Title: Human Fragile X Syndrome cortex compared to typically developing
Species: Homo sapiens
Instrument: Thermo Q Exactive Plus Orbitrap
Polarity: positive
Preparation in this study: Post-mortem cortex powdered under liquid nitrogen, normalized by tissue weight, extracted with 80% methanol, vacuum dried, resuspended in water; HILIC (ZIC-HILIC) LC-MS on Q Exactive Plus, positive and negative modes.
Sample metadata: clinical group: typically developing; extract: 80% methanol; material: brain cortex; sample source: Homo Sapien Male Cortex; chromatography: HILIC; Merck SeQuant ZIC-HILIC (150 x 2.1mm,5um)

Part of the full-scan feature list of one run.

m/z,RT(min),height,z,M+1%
178.123,8.90,1.8e6,1,12
148.060,8.92,1.2e8,1,6
106.050,8.92,3.2e6,1,4
184.065,8.92,1.9e6,-,-
198.037,8.92,1.1e6,-,-
88.040,8.94,3.2e6,-,-
184.080,8.94,1.1e6,-,-
712.078,8.94,7.8e5,-,-
134.045,8.97,1.1e7,1,5
176.055,8.97,1.0e7,1,8
111.075,8.97,8.4e5,-,-
285.119,8.97,8.1e5,1,18
115.087,8.99,1.3e6,-,-
148.065,8.99,7.6e5,-,-
84.045,9.01,2.6e7,-,-
118.061,9.01,4.8e6,1,4
116.034,9.01,1.3e6,-,-
116.071,9.01,1.2e6,-,-
114.055,9.01,6.7e5,-,-
156.077,9.04,5.2e7,1,7
159.076,9.04,3.3e7,1,6
176.103,9.04,3.0e7,1,7
241.129,9.04,2.4e7,1,12
110.072,9.04,1.4e7,-,-
223.119,9.04,3.7e6,1,11
113.071,9.04,3.2e6,1,6
198.085,9.04,1.9e6,1,7
162.076,9.04,1.1e6,-,-
93.045,9.04,7.1e5,-,-
114.066,9.06,2.8e6,-,-
224.103,9.06,9.5e5,-,-
70.066,9.06,7.2e5,-,-
428.036,9.09,8.0e5,1,13
74.024,9.09,7.0e5,-,-
489.114,9.11,1.1e6,1,18
188.055,9.13,6.8e5,-,-
245.113,9.23,3.5e6,1,12
276.119,9.23,9.2e5,1,13
232.129,9.25,7.8e6,1,10
192.033,9.30,3.1e6,1,7
